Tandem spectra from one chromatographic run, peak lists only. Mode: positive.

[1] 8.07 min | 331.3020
         m/z    intensité
      79.018          604
     113.130          509
     117.108          528
     127.140          622
     135.083          911
     141.079          390
     147.080          396
     163.105          578
     257.246          559
     260.867          629
     283.882          364
     295.274          999
     309.899          616
     313.292          364
     313.357          101
     315.295          308
     329.186          471

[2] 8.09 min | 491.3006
         m/z    intensité
     136.122           58
     236.134           42
     283.264           73
     313.270           77
     338.868           42
     352.003           52
     353.276           68
     353.324           50
     354.311           61
     362.342           40
     376.890           40
     393.329           36
     408.695           45
     411.344          999
     411.394          125
     412.344          321
     450.430           46
     491.296           46

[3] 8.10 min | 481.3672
         m/z    intensité
      97.102          271
     101.060          334
     103.075          366
     135.005          252
     172.030          217
     185.155          287
     204.180          347
     209.123          315
     299.172          221
     301.811          199
     345.216          192
     353.299          202
     357.899          208
     451.058          221
     463.345          211
     464.363          249
     479.316          246
     481.369          999

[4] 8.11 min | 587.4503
         m/z    intensité
     173.077           29
     249.111           35
     253.162           51
     275.017           29
     281.250           25
     290.042           31
     300.824           31
     330.251           33
     331.154           32
     337.099           22
     351.128           33
     411.359           31
     418.318           29
     430.693           41
     468.369           25
     505.253           26
     507.429           37
     587.450          999

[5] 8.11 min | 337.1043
         m/z    intensité
     149.133           69
     296.084           72
     335.203          100
     337.106          999

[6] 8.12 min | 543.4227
         m/z    intensité
      99.085           70
     144.946           52
     163.109           49
     238.138           78
     247.040           55
     255.256           66
     284.113           49
     313.273           57
     355.816           51
     400.992           51
     413.263           49
     448.763           65
     463.395           78
     496.320           51
     526.495           68
     541.321           75
     541.383           56
     543.423          999

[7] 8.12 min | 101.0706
         m/z    intensité
     100.081          117
     101.069          999

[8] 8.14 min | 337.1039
         m/z    intensité
     167.865          145
     203.029          114
     335.235           48
     337.105          999

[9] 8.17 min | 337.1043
         m/z    intensité
     167.033           63
     170.020           62
     185.887           28
     332.878           61
     334.977           87
     337.103          999

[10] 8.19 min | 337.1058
         m/z    intensité
     117.092          173
     198.861          264
     219.927          300
     283.172          173
     290.858          163
     298.051          206
     335.212          131
     337.109          999

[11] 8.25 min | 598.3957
         m/z    intensité
     123.081           49
     147.105           42
     201.126           36
     259.083           39
     276.165           43
     333.199           34
     341.339           62
     380.277           35
     461.285           34
     469.344           41
     499.356           35
     523.310           35
     587.888           35
     595.422           47
     595.919          149
     596.404           57
     596.442           36
     598.395          999

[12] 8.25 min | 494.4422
         m/z    intensité
     101.099          484
     113.146          365
     121.106          324
     144.107          287
     151.101          461
     175.139          365
     188.905          379
     191.181          283
     219.134          315
     227.240          274
     239.124          388
     239.165          370
     297.246          456
     380.860          383
     457.662          283
     473.877          292
     477.413          999
     478.416          319

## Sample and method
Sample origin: Homo sapiens
Acquired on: maXis
Study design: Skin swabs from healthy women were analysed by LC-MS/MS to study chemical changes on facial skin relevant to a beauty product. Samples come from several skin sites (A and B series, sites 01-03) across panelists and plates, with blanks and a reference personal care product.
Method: C18 reverse phase, ESI positive, maXis
Material: facial skin swab
Clinical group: healthy
Extract: ethanol-water 1:1
Project: Shiseido skin samples
Repository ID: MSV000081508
